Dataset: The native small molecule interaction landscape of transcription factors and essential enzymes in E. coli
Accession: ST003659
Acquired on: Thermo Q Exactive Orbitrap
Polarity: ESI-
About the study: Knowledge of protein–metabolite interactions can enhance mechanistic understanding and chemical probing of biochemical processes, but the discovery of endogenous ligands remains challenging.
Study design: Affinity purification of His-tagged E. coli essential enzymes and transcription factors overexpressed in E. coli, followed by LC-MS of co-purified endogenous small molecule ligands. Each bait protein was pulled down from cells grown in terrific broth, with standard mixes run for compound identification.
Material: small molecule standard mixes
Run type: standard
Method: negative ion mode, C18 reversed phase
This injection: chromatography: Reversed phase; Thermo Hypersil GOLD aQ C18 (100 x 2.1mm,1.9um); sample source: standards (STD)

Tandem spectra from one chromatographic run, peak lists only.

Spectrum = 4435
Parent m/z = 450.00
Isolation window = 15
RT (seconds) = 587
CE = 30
316.948	67
262.969	69
196.978	65
194.981	159
180.972	59
174.955	261
146.960	175
115.920	60
113.988	64
113.060	60
112.984	1000
104.953	112
102.956	162
99.924	54
99.044	59
97.065	127
95.049	78
87.007	164
71.013	53
61.987	72
59.012	119
57.033	271

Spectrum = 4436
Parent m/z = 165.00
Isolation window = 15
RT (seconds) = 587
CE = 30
130.982	111
102.987	82
68.994	1000

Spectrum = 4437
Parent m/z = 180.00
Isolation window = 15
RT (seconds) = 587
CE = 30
179.034	32
177.018	73
174.955	58
168.962	323
154.946	78
153.018	57
147.964	46
146.960	1000
138.951	58
135.044	36
118.965	582
112.984	339
111.080	47
108.995	126
97.065	62
94.979	51
87.007	89
76.969	52
73.028	34
61.987	40
59.012	35
57.033	49

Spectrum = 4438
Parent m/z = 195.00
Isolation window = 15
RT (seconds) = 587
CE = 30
191.107	104
186.972	118
182.978	269
177.902	341
169.962	142
168.962	1000
166.982	185
155.106	247
154.946	253
152.967	369
129.054	284
125.096	115
123.011	231
115.919	357
111.080	83
108.995	254
102.947	150
99.925	83
87.007	143
76.969	91
61.987	299
57.033	172

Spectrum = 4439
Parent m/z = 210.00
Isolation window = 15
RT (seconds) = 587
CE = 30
207.139	46
207.011	75
205.934	46
204.029	79
200.988	89
197.991	267
196.993	144
184.974	97
183.978	97
182.978	1000
178.911	54
177.902	66
171.102	48
170.959	39
169.962	77
168.962	665
144.008	227
138.951	38
120.953	43
87.007	48
59.012	57
57.033	58

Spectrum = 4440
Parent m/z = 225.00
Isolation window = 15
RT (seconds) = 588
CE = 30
198.990	73
197.994	124
196.993	1000
194.981	44
177.902	82
176.894	32
166.983	177
164.967	45
158.977	103
152.967	203
132.980	42
130.982	169
102.987	40
94.924	32
92.927	45
57.033	36

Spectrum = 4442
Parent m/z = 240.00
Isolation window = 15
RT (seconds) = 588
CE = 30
239.067	151
233.155	87
208.996	439
197.154	90
181.001	260
177.902	112
174.955	776
171.102	114
150.991	299
146.960	1000
132.980	150
118.965	221
112.984	252
111.044	87
104.953	254
102.955	689
99.044	89
97.064	184
87.007	569
73.028	85
59.012	186
57.033	280

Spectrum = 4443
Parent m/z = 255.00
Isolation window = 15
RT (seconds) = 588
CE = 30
255.233	1000
255.197	59
112.984	172
87.008	50
59.012	34
57.033	35

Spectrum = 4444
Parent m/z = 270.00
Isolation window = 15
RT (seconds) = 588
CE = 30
269.247	283
269.213	207
265.148	583
181.011	104
178.946	153
158.977	116
148.935	95
143.070	98
134.036	483
130.982	268
127.112	291
121.028	260
104.983	127
102.988	108
97.064	172
96.959	1000
92.927	103
87.007	384
73.028	133
61.987	195
59.013	212
57.033	294

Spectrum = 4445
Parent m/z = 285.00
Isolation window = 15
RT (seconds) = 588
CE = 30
284.267	216
283.264	1000
281.249	78
252.979	47
224.984	33
194.981	40
146.960	40
130.982	43
112.984	51
96.959	31
68.994	36
57.033	31

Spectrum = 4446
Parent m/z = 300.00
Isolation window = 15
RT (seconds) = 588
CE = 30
299.259	121
299.150	127
298.156	162
297.244	398
297.153	725
293.179	119
277.087	120
236.992	149
208.996	176
183.011	346
158.978	261
146.960	191
132.980	131
130.982	301
112.984	433
108.020	215
102.955	1000
96.959	209
94.924	137
92.926	170
87.007	137
57.033	174

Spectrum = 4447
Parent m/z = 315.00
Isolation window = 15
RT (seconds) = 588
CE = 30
313.165	83
312.172	230
311.296	40
311.168	1000
199.169	31
194.981	33
184.016	82
183.011	563
174.955	158
146.960	150
113.060	33
112.984	804
104.952	68
99.044	104
97.064	46
96.959	49
87.007	91
79.956	31
61.987	31
59.012	60
57.033	116
